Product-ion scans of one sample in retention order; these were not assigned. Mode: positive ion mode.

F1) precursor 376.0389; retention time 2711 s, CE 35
      Mass    rel_int
=====================
  307.9409        100

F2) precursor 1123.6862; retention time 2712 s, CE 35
      Mass    rel_int
=====================
  994.5946          7
 1065.6270        100
 1105.6755         23

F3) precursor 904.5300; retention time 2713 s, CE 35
      Mass    rel_int
=====================
  445.4496          6
  461.5017          7
  515.2606          6
  527.4680         34
  543.2698         14
  545.2410         84
  552.4182          9
  569.5430          8
  595.1386          8
  605.5313          7
  617.5283          8
  653.2269         68
  654.2562        100
  671.5994          8
  681.4482          8
  682.4026          6
  684.6013          6
  689.3198         21
  707.3268         16
  715.7173         10
  746.7944          7
  768.3636         14
  775.6735          6
  790.0809          6
  819.3479          9
  845.9159          7
  850.5649         16
  851.2982          7
  858.7393         21
  861.4105          9
  866.3861          7
  867.8261         19
  868.6853          6
  875.5599          6
  885.5413         25
  886.4769         27

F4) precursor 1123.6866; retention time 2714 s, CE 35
      Mass    rel_int
=====================
  994.5928          8
 1065.6228        100
 1066.7032          4
 1105.6716         24

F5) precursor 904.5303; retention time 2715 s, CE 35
      Mass    rel_int
=====================
  495.2780          6
  509.3651          5
  527.4042         14
  545.4088        100
  555.2244          4
  559.3644          9
  562.9509          7
  569.3898          6
  585.4628          6
  604.1749          7
  605.4025          6
  609.7938          5
  617.3436         13
  618.2919         10
  625.0396          5
  653.2392         27
  654.1740         78
  661.3508          9
  677.5140          7
  689.3125         12
  706.6866          9
  737.5693          6
  759.0635          5
  759.6650          6
  769.5837          6
  817.2347          7
  817.9072          6
  833.4653          5
  845.9194          9
  858.4095          8
  868.4775         13
  869.2336          5
  873.1782          6
  885.5246         23
  886.4871         29
  895.3766          6

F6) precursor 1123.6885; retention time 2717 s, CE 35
      Mass    rel_int
=====================
  994.5828          7
 1037.6172          4
 1065.6211        100
 1066.6204          4
 1105.6567         25

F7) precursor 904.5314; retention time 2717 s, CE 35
      Mass    rel_int
=====================
  431.2280          6
  453.7939         13
  473.4363          6
  527.2666          6
  532.9266          5
  540.5508          5
  545.2116         41
  551.1865          6
  575.4331          8
  605.3087          5
  616.9816          6
  626.9847          5
  643.5208         10
  653.1023         25
  654.2030        100
  659.6367          9
  668.6478          6
  689.3315         19
  739.4735          5
  754.2352          5
  773.6378          5
  784.9614          6
  802.3806          6
  817.6260         10
  820.4376          8
  833.2506         12
  843.4870          9
  850.9066          5
  851.6440          6
  868.0527         11
  868.9077          7
  876.6262          6
  885.5012         15
  886.4237          9
  887.4456          8
  895.3304          8

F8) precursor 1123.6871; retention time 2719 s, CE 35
      Mass    rel_int
=====================
  994.5691          7
 1037.6510          4
 1065.5918        100
 1105.6711         25

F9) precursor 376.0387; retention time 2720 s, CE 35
      Mass    rel_int
=====================
  307.9666        100

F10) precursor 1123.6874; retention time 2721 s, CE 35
      Mass    rel_int
=====================
  994.5786          7
 1037.6462          4
 1065.6265        100
 1105.6584         25

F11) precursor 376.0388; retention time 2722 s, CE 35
      Mass    rel_int
=====================
  307.9663        100

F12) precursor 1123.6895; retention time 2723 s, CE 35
      Mass    rel_int
=====================
  994.5903          7
 1065.6067        100
 1105.6523         25

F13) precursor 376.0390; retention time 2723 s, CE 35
      Mass    rel_int
=====================
  308.0064        100

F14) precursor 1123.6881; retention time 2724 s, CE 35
      Mass    rel_int
=====================
  994.6167          7
 1065.6246        100
 1066.5608          4
 1105.6333         25

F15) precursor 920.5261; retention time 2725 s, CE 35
      Mass    rel_int
=====================
  411.3218          9
  433.3319         16
  447.3154          7
  469.3414         13
  487.0687         11
  489.2814         19
  508.2268         19
  519.4050         10
  525.3447          9
  527.5947         23
  543.4084         38
  545.4583         40
  561.4200        100
  571.2656          7
  579.4025         13
  592.3837         10
  611.3452          8
  618.6854          8
  667.3281          7
  670.1783         56
  680.6500          7
  705.2715         18
  723.2479         58
  740.3428          8
  747.5145         10
  758.2323         17
  811.2508          6
  833.4350          8
  861.6291         16
  862.6608         17
  867.3050          7
  883.3275          8
  884.8987         56
  891.4384          7
  901.3973         27
  902.2077         29

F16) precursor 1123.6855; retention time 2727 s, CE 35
      Mass    rel_int
=====================
  994.5754          8
 1037.6323          4
 1065.6334        100
 1105.6777         25

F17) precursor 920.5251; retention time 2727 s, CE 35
      Mass    rel_int
=====================
  301.2914         12
  315.3675         13
  347.4017         13
  354.1540         23
  355.3966         11
  435.2381         13
  487.5844         19
  489.4845         18
  508.2099         26
  515.5557         12
  527.4600         21
  543.3746         56
  545.3702         66
  561.3562         89
  578.9448         21
  643.3445         20
  660.8655         18
  670.3107        100
  693.7511         20
  723.3050         39
  747.6769         30
  758.0585         12
  833.7647         11
  838.5394         11
  846.2137         13
  859.5311         12
  861.3394         26
  862.4761         31
  866.2477         11
  873.4761         12
  877.5927         11
  884.1641         27
  885.3240         40
  901.8212         92
  902.6044         15
  903.4630         13

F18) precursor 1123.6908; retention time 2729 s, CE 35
      Mass    rel_int
=====================
  994.5713          7
 1037.6017          4
 1065.6328        100
 1066.6869          5
 1105.6423         25

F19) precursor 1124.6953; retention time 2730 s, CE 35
      Mass    rel_int
=====================
  994.6995          6
  995.6315          7
 1065.6875         87
 1066.6466        100
 1105.6687         21
 1106.6685         25

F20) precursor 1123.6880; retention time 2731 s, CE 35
      Mass    rel_int
=====================
  994.5781          8
 1037.6565          5
 1065.6041        100
 1105.6711         23

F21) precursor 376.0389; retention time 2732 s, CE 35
      Mass    rel_int
=====================
  307.9923        100

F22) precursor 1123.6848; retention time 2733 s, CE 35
      Mass    rel_int
=====================
  994.6010          8
 1065.6146        100
 1105.6614         24

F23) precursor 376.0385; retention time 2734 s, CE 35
      Mass    rel_int
=====================
  307.9748        100

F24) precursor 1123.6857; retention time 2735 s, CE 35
      Mass    rel_int
=====================
  994.5790          8
 1065.6261        100
 1105.6782         23

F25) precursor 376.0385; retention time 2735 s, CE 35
      Mass    rel_int
=====================
  307.9688        100

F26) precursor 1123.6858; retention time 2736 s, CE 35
      Mass    rel_int
=====================
  994.5641          7
 1037.6548          4
 1065.6213        100
 1105.6545         23

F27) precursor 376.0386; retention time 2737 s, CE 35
      Mass    rel_int
=====================
  307.9918        100

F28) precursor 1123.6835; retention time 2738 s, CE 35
      Mass    rel_int
=====================
  994.6431          7
 1065.6263        100
 1105.6465         25

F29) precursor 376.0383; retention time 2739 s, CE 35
      Mass    rel_int
=====================
  307.9931        100

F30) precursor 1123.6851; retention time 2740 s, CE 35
      Mass    rel_int
=====================
  994.6057          8
 1065.6122        100
 1105.6641         24

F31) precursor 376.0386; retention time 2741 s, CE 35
      Mass    rel_int
=====================
  307.9671        100

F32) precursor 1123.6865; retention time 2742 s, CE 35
      Mass    rel_int
=====================
  994.6198          8
 1037.6422          4
 1065.6158        100
 1105.6624         24

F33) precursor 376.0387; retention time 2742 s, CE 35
      Mass    rel_int
=====================
  307.9933        100

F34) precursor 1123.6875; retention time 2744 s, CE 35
      Mass    rel_int
=====================
  994.6284          7
 1037.6067          4
 1065.6410        100
 1066.5992          4
 1105.6521         25

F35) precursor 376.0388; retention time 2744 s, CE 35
      Mass    rel_int
=====================
  307.9911        100

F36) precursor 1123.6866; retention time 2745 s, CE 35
      Mass    rel_int
=====================
  994.5991          8
 1065.6152        100
 1105.6454         24

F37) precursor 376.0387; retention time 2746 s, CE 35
      Mass    rel_int
=====================
  307.9728        100

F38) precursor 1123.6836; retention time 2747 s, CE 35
      Mass    rel_int
=====================
  994.5614          7
 1037.6643          4
 1065.6121        100
 1105.6758         23

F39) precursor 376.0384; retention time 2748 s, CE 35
      Mass    rel_int
=====================
  307.9640        100

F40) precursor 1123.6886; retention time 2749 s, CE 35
      Mass    rel_int
=====================
  994.5762          8
 1065.6433        100
 1105.6542         25

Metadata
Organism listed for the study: Eucalyptus camaldulensis
Mass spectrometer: LTQ-FT (Thermo Fisher Scientific)
Sample: tissue: leaf; organism: Eucalyptus camaldulensis; isolate: KDRI2022_SE32_EC0001
Dataset: Eucalyptus camaldulensis leaf metabolite analysis
Repository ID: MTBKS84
